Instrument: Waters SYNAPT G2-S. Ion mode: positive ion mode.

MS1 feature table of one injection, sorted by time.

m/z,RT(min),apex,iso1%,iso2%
194.118,0.98,1.2e2,-,-
194.935,0.98,1.2e2,-,-
141.985,0.98,1.2e2,-,-
135.989,1.00,1.2e2,-,-
282.901,1.01,1.9e2,-,-
154.908,1.01,7.8e1,-,-
247.890,1.02,2.1e2,-,-
59.029,1.02,1.9e2,-,-
272.944,1.04,3.0e2,-,-
184.884,1.04,2.7e2,-,-
202.929,1.04,1.5e2,-,-
397.290,1.04,1.3e2,-,-
174.954,1.04,1.1e2,-,-
136.973,1.05,4.7e2,-,-
285.102,1.05,4.5e2,-,-
157.105,1.05,2.1e2,-,-
152.945,1.05,2.0e2,-,-
90.976,1.05,1.9e2,-,-
227.970,1.05,1.3e2,-,-
269.870,1.05,1.2e2,-,-
124.953,1.05,9.7e1,-,-
314.871,1.05,8.3e1,-,-
175.956,1.09,3.5e2,-,-
195.003,1.09,2.1e2,-,-
147.961,1.09,9.8e1,-,-
178.029,1.11,2.2e2,-,-
386.929,1.11,1.5e2,-,-
175.959,1.11,1.5e2,-,-
318.943,1.11,1.1e2,-,-
280.092,1.11,2.6e2,-,-
161.013,1.11,1.3e2,-,-
259.942,1.11,1.3e2,-,-
221.959,1.11,1.1e2,-,-
214.918,1.12,2.6e2,-,-
114.964,1.12,2.6e2,-,-
138.990,1.12,1.7e2,-,-
208.935,1.12,1.6e2,-,-
269.907,1.14,1.0e2,-,-
151.922,1.15,3.7e2,-,-
132.965,1.15,1.9e2,-,-
158.961,1.17,1.7e2,-,-
130.966,1.18,4.0e2,-,-
98.970,1.18,3.0e2,-,-
141.933,1.18,1.8e2,-,-
100.959,1.18,1.8e2,-,-
138.972,1.20,1.2e2,-,-
209.981,1.20,9.9e1,-,-
184.993,1.21,2.1e2,-,-
154.983,1.21,1.8e2,-,-
173.868,1.21,8.9e1,-,-
177.958,1.21,8.2e1,-,-
158.002,1.21,5.3e1,-,-
136.061,1.23,3.3e2,-,-
140.966,1.23,3.1e2,-,-
139.963,1.23,1.9e2,-,-
328.874,1.23,1.9e2,-,-
301.075,1.23,1.8e2,-,-
189.935,1.23,1.7e2,-,-
194.953,1.23,1.1e2,-,-
55.934,1.23,8.9e1,-,-
207.986,1.23,6.5e1,-,-
190.931,1.24,3.9e2,-,-
219.936,1.24,2.3e2,-,-
192.938,1.24,1.9e2,-,-
173.930,1.24,1.4e2,-,-
268.909,1.26,4.7e2,-,-
170.977,1.26,2.9e2,-,-
122.060,1.26,1.5e2,-,-
210.929,1.26,9.5e1,-,-
180.976,1.26,7.5e1,-,-
192.945,1.29,2.8e2,-,-
201.886,1.29,2.3e2,-,-
70.941,1.29,1.6e2,-,-
133.927,1.29,1.4e2,-,-
193.907,1.32,3.4e2,-,-
214.914,1.32,1.8e2,-,-
228.893,1.32,1.4e2,-,-
208.941,1.32,1.3e2,-,-
199.178,1.34,1.2e2,-,-
170.095,1.34,8.9e1,-,-
174.126,1.34,6.9e1,-,-
190.934,1.35,3.9e2,-,-
161.012,1.35,3.0e2,-,-
236.937,1.35,2.7e2,-,-
413.266,1.35,2.1e2,-,-
279.866,1.35,2.0e2,-,-
115.979,1.35,1.2e2,-,-
197.126,1.35,1.2e2,-,-
114.983,1.35,1.0e2,-,-
307.854,1.37,1.6e2,-,-
295.838,1.37,1.4e2,-,-
309.851,1.37,1.4e2,-,-
263.863,1.37,1.1e2,-,-
100.956,1.38,4.0e2,-,-
182.958,1.38,2.0e2,-,-
201.863,1.38,1.7e2,-,-
214.917,1.38,1.5e2,-,-
260.935,1.38,9.0e1,-,-
323.827,1.38,8.6e1,-,-
134.942,1.40,2.3e2,-,-
140.962,1.40,1.6e2,-,-
143.959,1.40,1.6e2,-,-
131.949,1.40,1.6e2,-,-
142.967,1.40,1.3e2,-,-
193.931,1.41,4.6e2,-,-
136.931,1.41,3.1e2,-,-
192.939,1.41,2.4e2,-,-
141.980,1.41,2.4e2,-,-
247.892,1.41,1.7e2,-,-
130.008,1.41,1.3e2,-,-
327.860,1.41,9.1e1,-,-
102.013,1.43,3.1e2,-,-
156.890,1.43,1.9e2,-,-
222.958,1.43,1.5e2,-,-
138.963,1.43,1.4e2,-,-
56.943,1.43,1.2e2,-,-
137.964,1.44,3.4e2,-,-
156.043,1.44,2.2e2,-,-
140.996,1.44,1.2e2,-,-
250.898,1.44,9.2e1,-,-
131.929,1.46,2.5e2,-,-
347.815,1.46,1.6e2,-,-
103.956,1.46,1.4e2,-,-
115.964,1.46,1.2e2,-,-
126.986,1.46,1.0e2,-,-
209.927,1.47,4.3e2,-,-
179.928,1.47,1.6e2,-,-
140.966,1.47,1.3e2,-,-
114.965,1.51,3.1e2,-,-
179.917,1.51,2.2e2,-,-
223.905,1.51,1.8e2,-,-
162.936,1.51,1.5e2,-,-
236.936,1.51,1.2e2,-,-
166.957,1.52,2.0e2,-,-
154.989,1.52,1.5e2,-,-
114.984,1.52,1.5e2,-,-
158.973,1.52,1.4e2,-,-
219.057,1.52,1.4e2,-,-
96.972,1.52,1.3e2,-,-
156.039,1.54,1.7e2,-,-
262.856,1.54,1.5e2,-,-
217.857,1.55,2.4e2,-,-
145.954,1.55,1.5e2,-,-
117.936,1.55,1.3e2,-,-
97.961,1.55,1.2e2,-,-
202.895,1.55,1.1e2,-,-
199.177,1.55,6.3e1,-,-
136.930,1.57,2.7e2,-,-
101.964,1.57,1.9e2,-,-
301.071,1.57,1.6e2,-,-
140.067,1.57,1.5e2,-,-
131.929,1.58,2.8e2,-,-
218.927,1.58,2.6e2,-,-
93.974,1.58,1.2e2,-,-
275.888,1.58,9.1e1,-,-
154.982,1.60,1.9e2,-,-
86.953,1.60,1.9e2,-,-
136.922,1.60,1.7e2,-,-
193.906,1.60,1.3e2,-,-
138.972,1.61,2.0e2,-,-
197.128,1.61,1.3e2,-,-
259.888,1.61,1.1e2,-,-
249.886,1.61,8.8e1,-,-
232.942,1.61,7.9e1,-,-
240.891,1.61,7.4e1,-,-
178.911,1.62,1.6e2,-,-
286.893,1.62,1.0e2,-,-
271.905,1.62,9.1e1,-,-
142.964,1.64,3.6e2,-,-
161.012,1.64,1.8e2,-,-
141.003,1.64,1.7e2,-,-
319.952,1.64,1.6e2,-,-
192.947,1.65,4.7e2,-,-
194.938,1.65,1.4e2,-,-
181.986,1.65,7.8e1,-,-
116.975,1.68,2.2e2,-,-
183.112,1.68,2.1e2,-,-
150.913,1.68,1.2e2,-,-
209.981,1.68,9.8e1,-,-
158.001,1.68,7.1e1,-,-
111.968,1.72,3.3e2,-,-
131.950,1.72,2.0e2,-,-
170.096,1.72,1.4e2,-,-
114.972,1.72,1.4e2,-,-
131.081,1.72,1.2e2,-,-
167.916,1.72,8.0e1,-,-
131.931,1.73,2.3e2,-,-
149.023,1.73,1.6e2,-,-
139.965,1.73,1.5e2,-,-
130.008,1.73,1.5e2,-,-
275.883,1.73,9.8e1,-,-
213.887,1.74,3.3e2,-,-
392.811,1.74,2.0e2,-,-
109.969,1.74,1.7e2,-,-
173.929,1.74,1.1e2,-,-
140.069,1.74,1.1e2,-,-
191.917,1.74,8.4e1,-,-
161.096,1.76,1.5e2,-,-
143.959,1.76,1.5e2,-,-
229.858,1.76,5.8e1,-,-
